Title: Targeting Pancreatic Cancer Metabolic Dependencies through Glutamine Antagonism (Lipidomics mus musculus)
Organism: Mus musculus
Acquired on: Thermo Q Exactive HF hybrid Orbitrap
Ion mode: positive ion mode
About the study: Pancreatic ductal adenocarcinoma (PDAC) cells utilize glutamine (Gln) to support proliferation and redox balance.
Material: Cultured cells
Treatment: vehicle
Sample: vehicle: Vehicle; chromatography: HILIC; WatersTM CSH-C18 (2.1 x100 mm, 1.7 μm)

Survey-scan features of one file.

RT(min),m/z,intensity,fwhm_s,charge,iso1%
0.19,773.274,3.8e4,16,-,-
0.19,449.235,3.7e4,8,-,-
0.19,417.300,3.6e4,10,-,-
0.19,369.224,2.5e4,15,-,-
0.21,417.377,2.4e4,18,-,-
0.21,401.293,2.0e4,15,-,-
0.21,546.546,2.0e4,20,-,-
0.21,452.775,1.8e4,15,-,-
0.23,520.312,1.7e5,16,1,39
0.23,405.300,5.7e4,32,-,-
0.23,450.059,4.0e4,16,-,-
0.23,1521.967,3.9e4,11,-,-
0.23,772.274,3.4e4,23,-,-
0.23,366.373,3.2e4,19,-,-
0.25,534.327,1.0e5,14,1,29
0.25,562.540,1.9e4,24,-,-
0.25,636.308,1.7e4,9,-,-
0.28,421.322,7.5e4,32,1,17
0.28,384.223,6.5e4,68,-,-
0.28,441.298,5.8e4,39,-,-
0.28,428.249,2.3e4,44,-,-
0.28,444.308,2.0e4,14,-,-
0.28,372.259,2.0e4,9,-,-
0.28,455.312,1.9e4,11,-,-
0.28,559.949,1.9e4,20,-,-
0.28,1321.983,1.8e4,11,-,-
0.28,367.215,1.4e4,20,-,-
0.30,515.413,3.8e4,36,1,34
0.30,473.265,2.3e4,54,-,-
0.30,1721.955,2.0e4,14,-,-
0.30,380.337,1.4e4,12,-,-
0.32,395.350,3.6e4,43,-,-
0.32,419.275,2.5e4,26,-,-
0.32,540.317,1.9e4,23,-,-
0.32,454.244,1.8e4,8,-,-
0.32,436.299,1.5e4,24,-,-
0.32,385.346,1.5e4,20,-,-
0.32,383.264,1.5e4,17,-,-
0.32,353.098,1.4e4,9,-,-
0.34,360.323,5.1e4,13,-,-
0.34,477.369,2.2e4,30,-,-
0.34,422.332,2.2e4,11,-,-
0.34,413.266,1.8e4,12,-,-
0.34,378.248,1.7e4,28,-,-
0.37,593.308,1.7e4,21,-,-
0.37,428.285,1.5e4,34,-,-
0.39,607.324,1.5e4,31,-,-
0.41,361.235,2.3e4,24,-,-
0.41,406.303,1.5e4,25,-,-
0.43,551.218,1.5e4,28,-,-
0.52,537.879,1.0e5,43,-,-
0.52,597.937,3.3e4,5,-,-
0.52,535.884,1.8e4,20,-,-
0.52,355.149,1.6e4,41,-,-
0.52,537.916,1.6e4,13,-,-
0.57,365.136,1.9e4,7,-,-
0.63,372.184,1.4e4,53,-,-
0.67,399.178,2.6e4,10,-,-
0.70,362.225,5.8e4,22,-,-
0.72,399.251,4.1e4,4,-,-
0.72,387.322,3.3e4,5,-,-
0.78,411.094,7.0e4,7,1,14
0.78,355.332,5.8e4,33,1,20
0.78,555.890,2.9e4,43,1,18
0.78,533.885,2.2e4,24,-,-
0.78,538.882,1.7e4,45,-,-
0.78,578.906,1.6e4,51,-,-
0.78,365.194,1.4e4,8,-,-
0.81,413.338,3.3e4,4,-,-
0.85,485.113,1.5e4,25,1,44
0.94,461.285,1.4e5,5,-,-
0.94,441.189,7.9e4,5,1,24
0.94,490.338,7.9e4,5,-,-
0.94,448.291,2.8e4,4,-,-
0.94,504.353,2.6e4,4,-,-
0.94,462.306,1.4e4,5,-,-
0.96,450.400,1.6e4,16,-,-
0.96,450.060,1.4e4,11,-,-
1.00,461.358,3.4e4,43,1,23
1.03,403.305,1.5e4,58,-,-
1.05,450.064,1.5e4,14,-,-
1.07,383.204,1.2e5,10,-,-
1.07,361.235,1.7e4,9,-,-
1.09,652.054,1.2e5,7,1,17
1.09,674.035,5.6e4,7,1,17
1.09,421.336,2.5e4,27,-,-
1.09,419.276,1.7e4,14,-,-
1.11,352.055,1.4e5,4,-,-
1.11,608.090,1.4e5,8,1,18
1.11,630.072,1.4e5,8,1,18
1.11,374.037,1.2e5,4,-,-
1.11,686.099,5.4e4,9,1,25
1.11,379.038,3.0e4,4,-,-
1.11,472.004,2.6e4,4,-,-
1.11,392.034,2.5e4,8,-,-
1.11,431.996,2.4e4,5,-,-
1.11,708.081,2.3e4,7,-,-
1.11,426.992,2.1e4,8,-,-
1.11,450.023,2.0e4,7,-,-
1.11,666.134,1.8e4,7,-,-
1.11,405.010,1.6e4,7,-,-
1.11,772.002,1.5e4,7,-,-
1.13,664.117,1.8e5,7,1,25
1.13,357.056,4.9e4,7,-,-
1.13,718.023,4.5e4,5,-,-
1.13,370.052,4.4e4,8,-,-
1.13,717.543,2.9e4,4,-,-
1.13,877.550,2.3e4,5,-,-
1.13,413.124,1.9e4,5,-,-
1.13,564.051,1.8e4,5,-,-
1.13,586.033,1.6e4,7,-,-
1.16,355.064,1.8e5,5,1,18
1.16,717.062,1.4e5,5,1,14
1.16,1194.091,1.2e5,5,1,26
1.16,709.074,1.2e5,5,-,-
1.16,362.085,1.2e5,7,1,11
1.16,1192.095,1.0e5,5,-,-
1.16,446.054,7.9e4,5,-,-
1.16,1198.086,7.6e4,5,1,22
1.16,1190.097,6.6e4,5,-,-
1.16,444.057,6.4e4,5,-,-
1.16,873.076,5.6e4,5,-,-
1.16,872.078,5.4e4,5,-,-
1.16,448.052,5.2e4,5,-,-
1.16,552.061,5.2e4,5,-,-
1.16,499.057,4.3e4,5,-,-
1.16,501.055,3.7e4,5,-,-
1.16,356.076,3.6e4,7,-,-
1.16,393.051,3.5e4,5,-,-
1.16,391.054,3.3e4,5,-,-
1.16,497.060,3.3e4,5,-,-
1.16,1188.101,2.6e4,5,-,-
1.16,442.060,2.6e4,5,-,-
1.16,714.547,2.5e4,5,-,-
1.16,715.546,2.5e4,5,-,-
1.16,555.537,2.3e4,5,-,-
1.16,707.077,2.1e4,5,-,-
1.16,395.048,2.1e4,5,-,-
1.16,450.049,2.1e4,5,-,-
1.16,892.291,2.0e4,5,-,-
1.16,358.126,1.9e4,5,-,-
1.16,378.058,1.8e4,7,-,-
1.16,553.540,1.4e4,5,-,-
1.18,568.185,7.8e4,5,-,-
1.18,540.317,1.7e4,24,-,-
1.20,374.037,1.0e5,5,-,-
1.20,400.041,6.3e4,4,-,-
1.20,365.106,6.2e4,5,-,-
1.20,396.010,3.7e4,4,-,-
1.20,398.007,2.2e4,4,-,-
1.20,500.323,1.7e4,8,-,-
1.20,448.327,1.4e4,8,-,-
1.22,432.281,9.5e4,6,-,-
1.22,388.254,9.1e4,6,-,-
1.22,476.307,7.6e4,6,-,-
1.22,520.333,4.3e4,9,-,-
1.24,393.210,4.3e4,8,-,-
1.24,413.160,1.9e4,10,-,-
1.26,422.075,1.9e5,4,-,-
1.26,531.002,1.8e5,4,-,-
1.26,490.063,1.7e5,4,-,-
1.26,374.056,1.7e5,5,-,-
1.26,425.288,1.4e5,10,1,23
1.26,627.022,1.3e5,4,-,-
1.26,613.006,1.2e5,4,-,-
1.26,365.157,1.2e5,5,-,-
1.26,654.069,1.2e5,4,-,-
1.26,709.025,1.1e5,4,-,-
1.26,351.251,1.1e5,8,1,22
1.26,362.095,1.1e5,5,-,-
1.26,695.009,1.0e5,5,-,-
1.26,668.085,9.9e4,4,-,-
1.26,777.012,8.6e4,4,-,-
1.26,558.050,7.9e4,5,-,-
1.26,560.992,7.8e4,4,-,-
1.26,409.183,7.4e4,6,-,-
1.26,478.989,7.4e4,4,-,-
1.26,453.210,6.8e4,5,-,-
1.26,680.993,6.7e4,4,-,-
1.26,642.996,6.4e4,4,-,-
1.26,640.054,6.3e4,4,-,-
1.26,365.266,6.1e4,6,-,-
1.26,791.028,5.7e4,4,-,-
1.26,530.019,5.5e4,5,-,-
1.26,722.958,5.5e4,4,-,-
1.26,818.076,5.3e4,5,-,-
1.26,353.157,5.3e4,8,-,-
1.26,546.977,5.2e4,5,-,-
1.26,762.996,4.9e4,4,-,-
1.26,845.000,4.8e4,5,-,-
1.26,355.046,4.5e4,4,-,-
1.26,574.046,4.3e4,6,-,-
1.26,859.016,4.1e4,5,-,-
1.26,506.037,4.1e4,5,-,-
1.26,492.042,4.0e4,5,-,-
1.26,421.329,3.9e4,6,-,-
1.26,792.986,3.9e4,5,-,-
1.26,476.047,3.7e4,4,-,-
1.26,448.016,3.6e4,5,-,-
1.26,360.041,3.5e4,5,-,-
